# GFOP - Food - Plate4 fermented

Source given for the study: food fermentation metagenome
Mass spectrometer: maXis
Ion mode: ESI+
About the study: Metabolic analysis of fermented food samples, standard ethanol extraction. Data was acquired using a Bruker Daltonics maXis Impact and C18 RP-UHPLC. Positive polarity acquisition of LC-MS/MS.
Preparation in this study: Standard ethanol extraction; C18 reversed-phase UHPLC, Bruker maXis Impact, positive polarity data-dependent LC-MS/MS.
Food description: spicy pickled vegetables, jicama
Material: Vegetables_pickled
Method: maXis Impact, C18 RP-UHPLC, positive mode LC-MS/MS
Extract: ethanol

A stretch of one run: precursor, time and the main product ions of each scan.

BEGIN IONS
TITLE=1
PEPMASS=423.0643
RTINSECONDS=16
185.042 24
186.044 2
203.052 58
204.055 3
241.027 1
244.079 1
365.105 100
366.109 14
367.113 2
END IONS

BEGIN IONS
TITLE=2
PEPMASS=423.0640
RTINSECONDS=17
185.041 23
186.045 1
203.052 64
204.056 5
221.064 1
244.073 1
245.061 1
365.105 100
366.109 15
367.108 2
END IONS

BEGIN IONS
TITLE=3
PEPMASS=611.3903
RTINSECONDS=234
89.060 22
127.038 16
133.086 75
137.058 61
163.075 28
177.106 14
189.092 12
203.108 11
219.101 13
226.124 10
227.139 18
229.115 10
255.143 15
272.170 18
295.128 24
327.154 10
328.158 11
591.357 13
611.391 100
END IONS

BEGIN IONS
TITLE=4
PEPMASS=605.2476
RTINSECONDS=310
85.030 5
129.054 4
135.117 5
147.117 4
203.180 6
219.017 8
237.028 15
261.028 22
271.243 6
279.039 100
280.038 6
307.032 6
321.049 23
335.065 18
336.069 4
347.034 5
389.039 20
390.043 3
407.050 12
425.067 5
467.072 5
489.252 7
END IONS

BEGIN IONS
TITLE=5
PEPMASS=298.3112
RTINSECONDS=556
102.092 7
256.264 46
257.267 12
298.312 100
END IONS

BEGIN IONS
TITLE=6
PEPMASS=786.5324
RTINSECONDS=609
184.073 100
185.072 7
284.814 5
784.578 6
786.537 66
END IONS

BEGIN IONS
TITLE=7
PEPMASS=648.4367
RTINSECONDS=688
632.417 5
648.441 100
END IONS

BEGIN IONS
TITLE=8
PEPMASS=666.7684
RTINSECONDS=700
132.986 8
135.004 12
365.099 9
666.771 100
END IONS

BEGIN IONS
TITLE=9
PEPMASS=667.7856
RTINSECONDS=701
132.986 7
135.002 15
591.367 6
651.439 7
651.767 9
667.782 100
END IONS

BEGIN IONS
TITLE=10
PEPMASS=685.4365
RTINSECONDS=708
683.446 1
685.435 100
END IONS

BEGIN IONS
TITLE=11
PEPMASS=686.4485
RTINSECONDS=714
200.121 4
671.122 6
671.797 3
683.444 4
686.451 100
END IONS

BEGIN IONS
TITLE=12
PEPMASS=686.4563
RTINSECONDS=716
670.790 5
671.109 5
671.782 5
683.431 5
686.452 100
END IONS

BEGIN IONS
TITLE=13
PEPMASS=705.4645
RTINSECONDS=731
203.056 13
365.110 7
475.283 8
686.452 8
690.461 10
705.468 100
END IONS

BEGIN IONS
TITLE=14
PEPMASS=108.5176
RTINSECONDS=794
57.937 62
88.005 46
90.948 72
97.010 52
99.947 100
101.947 46
102.957 29
106.014 61
END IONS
